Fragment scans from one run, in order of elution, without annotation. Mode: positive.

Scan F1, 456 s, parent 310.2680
79.055 (22), 83.087 (33), 105.069 (28), 107.085 (20), 109.071 (34), 128.103 (39), 135.118 (23), 136.058 (95), 136.067 (56), 157.060 (37), 166.095 (25), 175.144 (27), 189.094 (29), 195.077 (36), 212.208 (28), 235.143 (41), 249.166 (20), 270.280 (96), 273.150 (100), 275.277 (59), 281.107 (29), 281.185 (55), 293.174 (24), 293.229 (33), 293.274 (31), 293.293 (30), 294.280 (64), 310.267 (20)

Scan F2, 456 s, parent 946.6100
137.129 (23), 140.062 (27), 140.071 (24), 183.140 (21), 263.242 (57), 324.062 (23), 337.274 (38), 339.091 (40), 340.121 (52), 343.070 (40), 355.004 (21), 367.082 (91), 368.087 (28), 375.313 (23), 377.320 (36), 395.059 (24), 395.082 (100), 453.406 (21), 500.173 (80), 506.136 (40), 560.485 (31), 569.161 (20), 588.366 (21), 613.475 (33), 667.504 (26), 709.387 (32), 771.378 (22), 928.470 (23)

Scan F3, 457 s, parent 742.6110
184.074 (2), 601.519 (100), 602.524 (42), 603.501 (5), 603.535 (11), 604.525 (3)

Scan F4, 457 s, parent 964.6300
140.071 (17), 142.085 (17), 145.103 (20), 252.184 (28), 265.198 (57), 307.234 (30), 310.085 (31), 329.100 (16), 349.075 (16), 367.081 (54), 368.098 (16), 375.314 (24), 377.320 (38), 395.072 (100), 395.098 (32), 395.332 (16), 395.352 (29), 396.081 (26), 396.101 (21), 397.079 (17), 489.131 (17), 492.303 (28), 534.131 (28), 599.512 (16), 619.410 (16), 685.380 (40), 892.430 (20), 926.069 (18)

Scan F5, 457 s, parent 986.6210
95.086 (7), 213.048 (3), 215.102 (6), 230.119 (3), 245.196 (4), 307.245 (5), 310.073 (4), 377.327 (7), 392.092 (3), 415.408 (6), 417.062 (3), 435.098 (8), 492.078 (13), 494.103 (3), 503.351 (5), 504.126 (5), 539.388 (3), 575.127 (4), 592.136 (100), 592.177 (11), 593.116 (4), 593.144 (33), 686.467 (4), 792.436 (3), 897.612 (3), 907.700 (3), 920.461 (7), 925.731 (3)

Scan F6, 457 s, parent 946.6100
121.109 (59), 122.104 (100), 229.141 (33), 277.220 (29), 287.157 (54), 293.225 (34), 297.075 (35), 304.183 (32), 324.067 (89), 367.094 (58), 367.198 (29), 368.072 (35), 395.059 (42), 395.082 (67), 396.080 (34), 435.058 (53), 436.084 (35), 462.265 (46), 476.313 (33), 483.320 (57), 534.141 (30), 573.434 (43), 613.480 (52), 615.478 (32), 630.486 (32), 632.494 (40), 647.255 (58), 847.433 (63)

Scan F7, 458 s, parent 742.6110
262.224 (2), 308.282 (2), 337.272 (3), 461.506 (3), 601.518 (100), 602.522 (45), 603.498 (9), 603.536 (23), 604.531 (2)

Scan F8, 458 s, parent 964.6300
149.136 (25), 200.145 (23), 265.230 (44), 310.063 (22), 354.288 (43), 363.088 (33), 367.225 (27), 395.070 (38), 395.320 (23), 396.079 (22), 411.302 (23), 507.246 (22), 534.156 (23), 552.328 (23), 553.237 (24), 569.353 (81), 590.208 (26), 600.517 (23), 681.328 (83), 682.351 (70), 685.384 (100), 686.378 (66), 735.349 (42), 771.391 (39), 822.357 (28), 827.405 (27), 877.611 (30), 947.889 (31)

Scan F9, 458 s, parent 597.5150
95.084 (29), 133.099 (55), 183.124 (44), 185.137 (58), 214.159 (27), 216.189 (47), 243.215 (33), 249.166 (31), 257.164 (27), 289.105 (31), 293.222 (27), 299.239 (28), 300.280 (39), 306.275 (33), 311.274 (33), 313.246 (49), 317.207 (72), 319.228 (37), 320.265 (63), 321.241 (44), 369.269 (27), 413.359 (79), 504.332 (38), 523.452 (100), 526.217 (34), 541.458 (75), 579.470 (29), 580.476 (46)

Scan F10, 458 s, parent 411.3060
69.068 (25), 81.074 (38), 121.105 (14), 135.115 (23), 145.103 (24), 167.142 (15), 175.110 (17), 191.102 (13), 191.112 (55), 192.106 (16), 193.123 (14), 201.161 (14), 229.160 (15), 259.178 (26), 269.188 (100), 271.208 (24), 277.209 (12), 285.187 (13), 287.195 (12), 309.231 (24), 342.259 (13), 343.261 (21), 365.292 (15), 383.329 (15), 386.311 (13), 392.306 (33), 393.316 (47), 394.328 (20)

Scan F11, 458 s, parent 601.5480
81.071 (43), 93.067 (36), 107.087 (68), 137.095 (59), 159.119 (40), 165.173 (49), 177.130 (49), 179.100 (41), 183.119 (69), 247.139 (38), 265.247 (100), 321.264 (46), 322.271 (86), 338.275 (47), 341.298 (45), 373.282 (50), 384.324 (49), 392.303 (41), 425.137 (38), 504.294 (36), 515.287 (46), 525.176 (36), 528.470 (45), 557.363 (67), 561.392 (36), 561.414 (72), 571.312 (99), 592.022 (37)

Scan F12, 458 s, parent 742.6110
265.255 (6), 601.521 (100), 602.522 (47), 603.527 (15), 603.559 (3), 604.537 (6)

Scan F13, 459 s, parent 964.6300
69.071 (25), 140.072 (85), 147.123 (20), 339.233 (25), 376.323 (33), 395.071 (28), 397.109 (69), 423.325 (20), 424.208 (100), 445.293 (31), 473.140 (25), 491.312 (51), 495.312 (62), 496.322 (33), 506.155 (29), 506.340 (29), 571.432 (39), 589.205 (21), 661.263 (19), 682.354 (32), 686.359 (32), 730.494 (19), 749.539 (56), 810.608 (20), 813.586 (20), 837.596 (29), 917.645 (37), 964.643 (91)

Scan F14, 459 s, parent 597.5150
129.071 (28), 149.139 (36), 173.130 (33), 175.148 (30), 201.165 (100), 235.149 (35), 243.207 (52), 282.271 (27), 287.204 (28), 291.226 (48), 293.241 (33), 301.244 (34), 305.268 (49), 317.249 (61), 351.051 (27), 363.291 (31), 385.309 (30), 402.337 (48), 439.359 (44), 481.401 (27), 495.385 (52), 509.072 (30), 518.338 (27), 523.298 (53), 523.457 (69), 524.442 (84), 578.422 (56), 580.539 (45)

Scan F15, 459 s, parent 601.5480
79.050 (23), 81.069 (25), 95.087 (32), 109.108 (27), 111.114 (26), 112.120 (22), 123.119 (51), 135.117 (30), 181.121 (20), 197.078 (32), 206.199 (70), 210.141 (29), 263.242 (44), 265.248 (100), 300.207 (21), 320.255 (70), 320.270 (54), 321.242 (39), 321.271 (28), 322.282 (22), 324.299 (40), 374.251 (26), 390.285 (36), 400.097 (21), 426.290 (25), 428.351 (21), 530.358 (21), 571.454 (21)

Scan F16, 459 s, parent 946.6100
102.127 (47), 214.161 (32), 247.231 (63), 276.235 (100), 291.198 (37), 293.228 (34), 297.080 (32), 324.096 (51), 338.283 (37), 345.119 (43), 367.085 (51), 368.078 (87), 395.080 (69), 435.311 (35), 479.309 (35), 486.121 (35), 489.356 (35), 491.309 (100), 492.388 (53), 558.361 (34), 601.508 (88), 615.504 (44), 633.504 (97), 697.334 (37), 815.531 (53), 844.398 (75), 893.730 (46), 900.625 (43)

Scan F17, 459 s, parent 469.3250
227.142 (1), 253.124 (1), 279.137 (1), 281.150 (1), 295.169 (1), 311.164 (1), 327.228 (1), 341.245 (1), 343.191 (2), 367.263 (1), 368.268 (1), 377.283 (1), 379.262 (1), 405.279 (6), 406.283 (2), 419.296 (1), 437.304 (11), 438.308 (3), 469.332 (100)

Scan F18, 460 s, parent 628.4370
69.073 (3), 107.088 (3), 125.137 (4), 146.113 (2), 183.119 (3), 199.147 (3), 210.072 (4), 241.214 (4), 251.179 (3), 252.085 (100), 253.090 (14), 253.195 (8), 283.248 (3), 293.219 (3), 294.228 (5), 333.137 (3), 339.245 (13), 339.262 (3), 351.245 (2), 353.262 (54), 377.324 (56), 378.290 (3), 378.319 (14), 378.339 (9), 379.308 (3), 431.320 (3), 549.257 (3), 628.429 (7)

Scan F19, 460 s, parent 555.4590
133.105 (52), 149.139 (37), 159.114 (31), 180.077 (29), 217.126 (27), 262.249 (32), 263.196 (26), 266.166 (44), 275.195 (33), 277.218 (23), 279.226 (33), 284.164 (32), 291.218 (25), 295.167 (33), 315.230 (79), 329.237 (42), 343.219 (25), 374.218 (24), 377.319 (100), 438.454 (64), 459.344 (64), 496.319 (57), 510.409 (28), 513.355 (49), 514.359 (25), 522.352 (36), 536.384 (45), 540.450 (24)

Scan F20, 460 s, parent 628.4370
95.089 (7), 171.117 (3), 183.116 (6), 203.029 (2), 205.122 (2), 213.166 (6), 250.065 (2), 251.180 (2), 252.084 (74), 252.184 (2), 253.089 (14), 253.194 (11), 265.188 (2), 269.236 (6), 293.220 (3), 293.231 (3), 294.236 (2), 297.270 (3), 301.214 (2), 339.246 (3), 349.240 (5), 353.267 (100), 377.318 (35), 378.326 (11), 379.334 (3), 478.189 (4), 613.460 (4), 613.489 (5)

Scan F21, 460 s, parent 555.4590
81.071 (52), 123.114 (50), 135.123 (35), 136.074 (33), 180.083 (37), 185.123 (39), 201.171 (41), 229.072 (33), 252.176 (33), 265.216 (59), 269.190 (100), 277.217 (35), 298.083 (33), 377.309 (75), 377.330 (64), 384.289 (45), 410.165 (40), 432.188 (42), 445.348 (86), 448.387 (42), 458.345 (37), 460.335 (36), 514.352 (87), 519.424 (45), 520.445 (36), 537.443 (41), 538.435 (32), 541.300 (35)

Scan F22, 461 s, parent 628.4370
155.090 (9), 173.138 (11), 197.139 (3), 251.177 (9), 252.084 (100), 252.178 (5), 253.080 (8), 253.100 (5), 253.193 (3), 283.244 (9), 293.211 (8), 293.225 (12), 294.212 (3), 308.243 (4), 339.246 (16), 339.261 (13), 349.225 (5), 351.251 (21), 353.267 (75), 353.375 (3), 375.327 (3), 377.321 (31), 377.347 (8), 378.320 (19), 379.313 (4), 488.273 (8), 599.433 (4), 626.526 (5)

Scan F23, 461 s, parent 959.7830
69.081 (3), 137.099 (3), 140.069 (3), 262.220 (4), 275.212 (3), 291.212 (3), 303.232 (3), 315.213 (3), 375.296 (6), 377.334 (4), 443.250 (8), 451.083 (3), 461.344 (4), 491.311 (100), 491.475 (3), 492.292 (4), 492.321 (31), 493.305 (14), 493.334 (5), 517.133 (5), 565.244 (3), 566.160 (8), 586.204 (3), 617.501 (3), 827.380 (4), 832.468 (7), 839.595 (4), 913.472 (10)

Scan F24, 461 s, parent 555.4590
146.177 (27), 147.120 (18), 180.091 (20), 185.134 (12), 195.054 (11), 197.149 (19), 199.142 (10), 207.039 (9), 251.180 (23), 277.208 (18), 279.249 (100), 281.239 (12), 286.233 (13), 297.221 (26), 301.124 (18), 315.234 (9), 327.194 (11), 377.325 (31), 378.312 (9), 409.303 (10), 447.261 (10), 483.306 (16), 490.329 (13), 500.301 (15), 513.358 (13), 525.263 (16), 539.334 (9), 540.364 (23)

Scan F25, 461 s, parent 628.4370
145.100 (6), 171.111 (5), 183.111 (13), 200.152 (4), 211.152 (7), 213.073 (5), 227.181 (3), 235.057 (6), 243.213 (5), 251.181 (12), 252.085 (73), 252.181 (3), 253.076 (5), 253.192 (7), 293.229 (15), 334.262 (3), 335.301 (13), 339.195 (3), 339.248 (18), 349.225 (5), 351.241 (17), 353.266 (100), 353.294 (5), 377.322 (30), 378.326 (8), 401.334 (4), 413.395 (5), 484.201 (5)

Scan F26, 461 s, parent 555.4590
93.072 (92), 105.070 (62), 137.137 (62), 161.125 (55), 163.140 (62), 180.088 (78), 180.101 (82), 187.145 (52), 215.163 (46), 221.157 (48), 227.127 (53), 231.182 (62), 278.203 (73), 288.168 (45), 293.234 (61), 319.204 (45), 329.257 (43), 355.083 (64), 377.313 (69), 377.335 (49), 378.318 (73), 430.333 (77), 442.339 (58), 482.289 (51), 513.335 (100), 515.328 (48), 525.328 (48), 526.369 (70)

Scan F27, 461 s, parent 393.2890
70.073 (59), 97.103 (15), 117.072 (18), 129.066 (17), 147.119 (31), 155.085 (17), 173.094 (27), 173.144 (55), 175.112 (100), 200.122 (34), 213.127 (24), 215.137 (37), 215.918 (17), 227.144 (29), 235.157 (42), 239.140 (17), 241.201 (15), 243.162 (26), 253.157 (17), 253.169 (20), 267.165 (17), 269.188 (19), 271.254 (19), 281.177 (24), 291.210 (18), 323.235 (16), 363.297 (43), 377.317 (16)

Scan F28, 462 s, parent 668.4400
123.119 (8), 153.093 (8), 199.150 (11), 213.063 (25), 215.032 (17), 244.213 (7), 246.125 (10), 252.183 (36), 253.204 (11), 254.203 (7), 283.250 (7), 292.079 (10), 292.115 (10), 293.234 (23), 294.081 (7), 294.110 (12), 297.262 (8), 369.293 (8), 377.317 (100), 378.320 (9), 445.323 (9), 446.316 (8), 532.418 (10), 610.375 (7), 611.405 (7), 631.482 (7), 635.508 (7), 651.366 (10)

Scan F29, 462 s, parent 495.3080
89.058 (3), 124.076 (3), 152.083 (3), 159.108 (3), 164.076 (3), 172.121 (4), 177.121 (6), 216.109 (4), 230.116 (3), 236.151 (34), 265.157 (4), 312.182 (13), 363.865 (3), 417.257 (6), 417.313 (4), 418.372 (2), 424.304 (3), 435.291 (7), 436.264 (7), 438.341 (3), 449.384 (4), 463.278 (5), 463.294 (5), 464.263 (5), 464.291 (10), 480.316 (3), 480.373 (5), 495.306 (100)

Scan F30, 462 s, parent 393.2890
109.104 (5), 121.099 (4), 137.119 (5), 145.104 (8), 173.093 (16), 175.113 (100), 176.116 (14), 177.168 (5), 183.118 (5), 199.117 (5), 201.125 (14), 211.146 (4), 213.129 (25), 215.143 (26), 227.142 (5), 229.158 (12), 235.156 (12), 251.180 (7), 267.172 (7), 269.196 (9), 270.203 (9), 271.165 (4), 271.198 (9), 295.200 (6), 309.232 (5), 311.054 (7), 323.223 (7), 349.233 (6)

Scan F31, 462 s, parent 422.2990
67.055 (23), 93.069 (24), 146.101 (40), 164.150 (54), 193.100 (23), 199.148 (25), 203.069 (29), 207.116 (23), 211.150 (25), 215.144 (34), 217.117 (27), 223.148 (33), 231.137 (24), 233.106 (39), 239.137 (29), 258.157 (26), 269.183 (28), 272.180 (26), 283.160 (39), 299.148 (32), 351.260 (50), 355.259 (53), 356.253 (24), 365.281 (48), 389.282 (100), 390.289 (29), 395.299 (29), 405.275 (33)

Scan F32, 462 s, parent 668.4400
190.127 (5), 199.143 (14), 213.139 (5), 213.154 (5), 215.031 (10), 225.159 (4), 232.059 (25), 242.200 (4), 251.179 (11), 252.183 (6), 253.193 (7), 254.200 (7), 280.223 (5), 292.076 (14), 292.252 (5), 293.230 (21), 294.064 (7), 294.096 (5), 294.213 (6), 294.233 (5), 297.255 (6), 325.275 (4), 377.318 (100), 377.460 (5), 378.297 (6), 378.325 (22), 379.338 (5), 668.445 (8)

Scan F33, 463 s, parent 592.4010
109.105 (8), 121.102 (10), 127.121 (14), 173.089 (8), 183.115 (9), 184.165 (9), 199.042 (8), 216.062 (36), 225.232 (10), 249.165 (8), 251.172 (11), 252.190 (27), 253.188 (15), 279.181 (11), 299.212 (12), 311.279 (15), 317.216 (9), 373.271 (14), 377.319 (77), 378.323 (45), 391.165 (16), 413.274 (41), 414.280 (23), 450.445 (15), 473.284 (16), 473.315 (38), 533.318 (16), 566.559 (100)

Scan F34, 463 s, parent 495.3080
123.112 (2), 129.068 (2), 130.983 (3), 155.063 (2), 184.073 (2), 217.112 (3), 221.131 (2), 236.153 (7), 268.142 (5), 269.246 (2), 283.911 (2), 411.276 (2), 424.341 (2), 435.328 (2), 437.396 (2), 442.336 (2), 453.329 (6), 454.323 (2), 457.266 (2), 463.266 (12), 463.286 (18), 463.312 (4), 464.291 (13), 478.357 (3), 480.343 (2), 480.365 (5), 480.383 (4), 495.310 (100)

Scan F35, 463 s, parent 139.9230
98.982 (43), 100.954 (27), 101.039 (29), 103.052 (61), 115.052 (100), 127.052 (31)

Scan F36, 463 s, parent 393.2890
109.098 (9), 135.115 (14), 145.104 (10), 148.120 (17), 160.087 (15), 171.089 (11), 173.099 (26), 174.106 (10), 175.110 (100), 176.122 (14), 187.113 (10), 195.116 (9), 209.140 (23), 213.126 (14), 215.144 (27), 216.147 (9), 221.130 (15), 229.150 (11), 243.172 (19), 251.168 (14), 267.177 (11), 269.192 (15), 297.228 (11), 309.213 (13), 335.277 (10), 351.268 (14), 361.289 (9), 386.686 (16)

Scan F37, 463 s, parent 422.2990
84.087 (11), 105.070 (19), 163.158 (12), 203.134 (19), 204.179 (11), 211.149 (32), 217.120 (17), 221.110 (15), 231.202 (11), 243.135 (15), 255.171 (11), 263.141 (30), 265.167 (14), 277.159 (28), 277.198 (12), 278.281 (10), 300.164 (16), 305.225 (10), 354.225 (28), 361.288 (23), 379.262 (20), 389.284 (100), 390.292 (32), 391.292 (14), 392.309 (11), 393.309 (16), 396.307 (12), 407.297 (20)

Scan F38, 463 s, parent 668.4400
81.070 (3), 183.110 (3), 184.118 (4), 215.031 (10), 215.179 (3), 227.183 (3), 232.058 (16), 237.165 (7), 237.175 (4), 250.158 (7), 251.180 (11), 253.189 (3), 254.204 (4), 263.051 (5), 283.242 (3), 292.077 (11), 292.088 (9), 293.086 (6), 293.229 (22), 294.071 (4), 294.228 (8), 321.251 (3), 339.283 (5), 371.281 (3), 377.316 (100), 378.321 (36), 379.287 (4), 479.231 (5)

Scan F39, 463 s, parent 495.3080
131.070 (2), 199.096 (3), 200.126 (3), 226.168 (2), 236.150 (21), 263.240 (2), 279.186 (3), 295.200 (3), 317.161 (3), 351.186 (3), 351.202 (2), 368.215 (4), 371.282 (11), 373.221 (4), 406.099 (2), 426.285 (2), 440.065 (2), 453.328 (5), 454.293 (2), 457.248 (2), 463.283 (22), 464.300 (5), 477.300 (4), 480.364 (17), 480.658 (3), 481.377 (2), 493.328 (6), 495.307 (100)

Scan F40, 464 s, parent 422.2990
81.073 (31), 137.097 (23), 147.116 (37), 155.086 (19), 165.096 (28), 171.082 (18), 175.076 (33), 181.109 (18), 183.116 (24), 196.129 (41), 217.121 (72), 227.138 (19), 239.141 (27), 253.196 (19), 285.187 (29), 301.186 (34), 307.195 (22), 351.234 (19), 361.293 (41), 362.294 (23), 379.268 (21), 389.290 (100), 390.283 (60), 391.293 (20), 391.316 (18), 392.301 (20), 395.341 (39), 408.289 (21)

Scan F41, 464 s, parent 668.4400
83.009 (7), 155.085 (10), 167.071 (8), 189.046 (7), 209.128 (10), 213.068 (9), 215.030 (13), 232.060 (10), 251.186 (13), 253.190 (11), 253.203 (12), 260.210 (7), 266.081 (13), 269.233 (6), 292.074 (41), 293.218 (27), 294.079 (7), 295.084 (8), 337.272 (11), 377.321 (100), 378.058 (15), 378.323 (20), 379.311 (16), 463.049 (9), 481.366 (7), 543.201 (8), 627.403 (8), 668.450 (8)

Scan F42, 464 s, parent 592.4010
180.060 (19), 183.117 (24), 185.139 (9), 190.173 (9), 216.064 (41), 247.157 (10), 251.174 (20), 252.189 (9), 253.191 (11), 293.227 (27), 296.071 (16), 308.238 (10), 373.288 (22), 377.321 (94), 378.325 (28), 379.321 (14), 409.313 (10), 413.269 (25), 413.288 (38), 414.278 (23), 450.444 (25), 473.285 (35), 473.309 (100), 474.309 (19), 533.315 (15), 566.559 (16), 576.376 (9), 577.530 (9)

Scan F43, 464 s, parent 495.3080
89.058 (6), 112.117 (4), 147.079 (4), 173.075 (5), 184.070 (6), 187.079 (5), 195.121 (7), 206.101 (8), 236.156 (12), 240.160 (4), 263.198 (6), 283.171 (4), 289.119 (7), 332.139 (6), 350.199 (6), 361.265 (5), 385.210 (15), 421.303 (7), 449.320 (8), 452.352 (5), 453.346 (15), 455.309 (6), 457.272 (22), 463.290 (17), 463.304 (6), 464.247 (4), 466.344 (6), 480.366 (100)

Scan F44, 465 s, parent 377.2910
142.079 (13), 149.135 (15), 155.084 (16), 157.106 (17), 169.102 (17), 171.115 (14), 183.115 (39), 185.132 (12), 197.130 (16), 199.147 (24), 209.133 (24), 213.160 (31), 223.147 (16), 227.179 (11), 237.163 (21), 251.181 (100), 252.178 (11), 252.189 (35), 253.193 (50), 254.196 (11), 279.215 (18), 283.243 (16), 293.227 (71), 295.241 (13), 297.256 (12), 307.242 (30), 335.265 (12), 340.357 (23)

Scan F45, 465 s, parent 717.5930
265.250 (9), 308.300 (4), 321.240 (6), 381.260 (49), 382.259 (8), 575.505 (100), 576.509 (66), 577.511 (46), 577.780 (6), 578.519 (10), 657.498 (51), 658.504 (25), 675.375 (5), 677.398 (5)

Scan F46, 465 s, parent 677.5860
69.071 (3), 81.071 (2), 85.067 (3), 95.085 (6), 109.103 (3), 119.086 (4), 121.101 (4), 161.132 (2), 163.145 (3), 175.151 (3), 176.157 (2), 245.222 (6), 246.232 (2), 263.238 (11), 337.232 (7), 337.272 (100), 338.272 (18), 339.290 (6), 379.267 (2), 379.284 (7), 395.197 (2), 395.328 (2), 397.289 (11), 599.503 (22), 617.507 (7), 618.522 (5), 622.508 (2), 675.510 (8)

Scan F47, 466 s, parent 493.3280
104.110 (6), 107.091 (6), 146.099 (11), 157.104 (4), 173.076 (4), 184.070 (6), 185.189 (3), 204.102 (5), 230.116 (6), 233.103 (4), 239.152 (5), 263.125 (4), 283.172 (11), 287.177 (4), 292.139 (9), 317.150 (4), 339.209 (6), 386.447 (4), 437.300 (8), 450.301 (4), 451.320 (30), 453.323 (7), 453.354 (4), 454.320 (14), 456.346 (4), 476.285 (6), 478.402 (6), 493.326 (100)

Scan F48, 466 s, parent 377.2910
131.097 (25), 133.099 (12), 142.077 (13), 143.081 (15), 157.100 (27), 159.121 (28), 183.115 (58), 184.121 (15), 185.132 (28), 195.118 (22), 197.131 (16), 199.147 (27), 209.135 (16), 211.150 (33), 213.157 (14), 213.169 (13), 225.163 (13), 251.165 (24), 251.178 (75), 252.184 (84), 253.194 (76), 280.218 (19), 283.240 (16), 293.225 (100), 294.230 (47), 297.256 (20), 307.243 (50), 340.353 (22)

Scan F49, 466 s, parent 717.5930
234.117 (3), 239.238 (3), 252.179 (4), 306.279 (9), 353.266 (4), 381.257 (20), 382.270 (3), 382.321 (4), 383.270 (3), 433.349 (4), 437.286 (8), 438.290 (3), 438.352 (4), 575.502 (100), 576.509 (86), 577.478 (4), 577.517 (30), 578.509 (7), 578.538 (3), 657.499 (29), 657.521 (12), 658.511 (19), 659.509 (6)

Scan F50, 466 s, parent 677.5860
81.068 (2), 149.133 (3), 184.074 (2), 193.194 (2), 245.228 (6), 261.221 (2), 263.234 (11), 265.263 (6), 282.248 (6), 337.233 (8), 337.273 (100), 338.242 (4), 338.278 (16), 339.279 (4), 340.295 (3), 379.299 (4), 393.261 (5), 394.262 (8), 397.298 (12), 398.362 (2), 564.374 (3), 599.514 (17), 600.499 (6), 610.619 (5), 617.507 (4), 617.524 (8), 618.512 (3), 675.515 (11)

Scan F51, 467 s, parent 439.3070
130.076 (15), 135.082 (13), 137.058 (17), 139.081 (29), 147.118 (24), 203.100 (16), 203.111 (22), 229.123 (13), 237.162 (16), 239.177 (14), 245.190 (29), 257.222 (14), 259.241 (21), 286.145 (14), 311.279 (14), 378.338 (17), 393.290 (19), 394.269 (22), 406.317 (26), 407.280 (24), 408.309 (18), 409.284 (14), 409.302 (20), 411.316 (19), 421.300 (42), 423.320 (31), 425.356 (15), 439.306 (100)

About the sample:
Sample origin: Lecanicillium psalliotae
Mass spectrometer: Xevo TQ MS
Study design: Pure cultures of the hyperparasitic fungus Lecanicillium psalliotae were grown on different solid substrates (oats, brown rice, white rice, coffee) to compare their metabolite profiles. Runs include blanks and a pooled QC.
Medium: brown rice
Strain: H35
Project: L psaliote H35 pure compared on three substrates
Keywords: Hyperparasite fungi
Repository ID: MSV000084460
